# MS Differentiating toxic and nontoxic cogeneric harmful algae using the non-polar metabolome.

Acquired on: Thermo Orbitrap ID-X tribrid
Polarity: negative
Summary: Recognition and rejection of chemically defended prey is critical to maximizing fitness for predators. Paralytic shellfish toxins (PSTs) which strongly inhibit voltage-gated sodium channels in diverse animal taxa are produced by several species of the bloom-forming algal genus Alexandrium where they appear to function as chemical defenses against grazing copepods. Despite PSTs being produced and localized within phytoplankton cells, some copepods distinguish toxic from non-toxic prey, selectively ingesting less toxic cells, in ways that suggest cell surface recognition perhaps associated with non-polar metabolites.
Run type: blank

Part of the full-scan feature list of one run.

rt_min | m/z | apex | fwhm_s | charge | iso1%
8.24 | 473.005 | 1.3e5 | 16 | - | -
8.35 | 158.975 | 3.5e5 | 48 | - | -
8.77 | 714.844 | 1.9e5 | 70 | - | -
8.91 | 1565.964 | 1.3e5 | 130 | - | -
9.02 | 646.856 | 2.0e5 | 70 | - | -
9.05 | 792.860 | 1.6e5 | 66 | - | -
9.06 | 158.975 | 3.1e5 | 20 | - | -
9.07 | 782.831 | 1.4e5 | 69 | - | -
9.15 | 656.885 | 3.3e5 | 67 | - | -
9.60 | 293.176 | 1.2e5 | 125 | - | -
9.99 | 299.099 | 1.3e5 | 89 | - | -
10.23 | 568.839 | 1.2e5 | 112 | - | -
10.35 | 636.827 | 1.2e5 | 109 | - | -
10.62 | 772.802 | 1.3e5 | 108 | - | -
10.77 | 248.961 | 4.4e5 | 28 | 1 | 6
11.00 | 646.856 | 3.3e5 | 105 | - | -
11.00 | 648.853 | 1.4e5 | 50 | - | -
11.10 | 704.815 | 1.4e5 | 109 | - | -
11.15 | 248.961 | 4.4e5 | 19 | - | -
11.29 | 374.906 | 1.7e5 | 122 | - | -
11.33 | 714.844 | 3.2e5 | 101 | - | -
11.42 | 782.831 | 3.0e5 | 94 | - | -
11.47 | 510.882 | 3.1e5 | 115 | - | -
11.58 | 580.865 | 1.3e5 | 101 | - | -
11.66 | 578.868 | 3.2e5 | 110 | - | -
11.69 | 850.819 | 2.2e5 | 84 | 1 | 20
11.69 | 986.794 | 1.4e5 | 23 | 1 | 27
11.70 | 918.806 | 1.6e5 | 71 | 1 | 24
11.72 | 719.858 | 1.4e5 | 6 | - | -
11.73 | 792.860 | 1.2e6 | 7 | 1 | 14
11.73 | 787.846 | 1.3e5 | 7 | 1 | 31
11.74 | 588.897 | 1.6e6 | 9 | 1 | 10
11.74 | 860.848 | 8.9e5 | 7 | - | -
11.74 | 996.823 | 5.2e5 | 6 | 1 | 17
11.74 | 962.829 | 1.9e5 | 6 | - | -
11.74 | 1268.773 | 1.6e5 | 6 | - | -
11.74 | 1098.804 | 1.5e5 | 6 | 1 | 28
11.75 | 656.885 | 1.5e6 | 8 | 1 | 14
11.75 | 452.923 | 1.4e6 | 9 | 1 | 9
11.75 | 724.872 | 1.4e6 | 7 | 1 | 13
11.75 | 384.935 | 1.1e6 | 9 | 1 | 7
11.75 | 316.948 | 9.9e5 | 9 | 1 | 7
11.75 | 1064.810 | 3.9e5 | 6 | 1 | 19
11.75 | 690.879 | 2.9e5 | 6 | 1 | 10
11.75 | 826.854 | 2.9e5 | 5 | 1 | 18
11.75 | 894.841 | 2.3e5 | 6 | 1 | 28
11.75 | 1200.785 | 2.2e5 | 6 | - | -
11.75 | 1030.817 | 1.9e5 | 6 | 1 | 19
11.75 | 1166.792 | 1.7e5 | 4 | - | -
11.75 | 1302.766 | 1.3e5 | 5 | - | -
11.76 | 520.911 | 1.5e6 | 9 | 1 | 9
11.76 | 928.835 | 6.8e5 | 7 | - | -
11.76 | 758.866 | 2.8e5 | 6 | 1 | 13
11.76 | 1132.798 | 2.3e5 | 7 | 1 | 25
11.76 | 1336.760 | 1.3e5 | 6 | 1 | 46
11.77 | 248.961 | 9.1e5 | 9 | 1 | 5
11.77 | 180.973 | 2.7e5 | 7 | - | -
11.85 | 458.880 | 1.2e5 | 4 | - | -
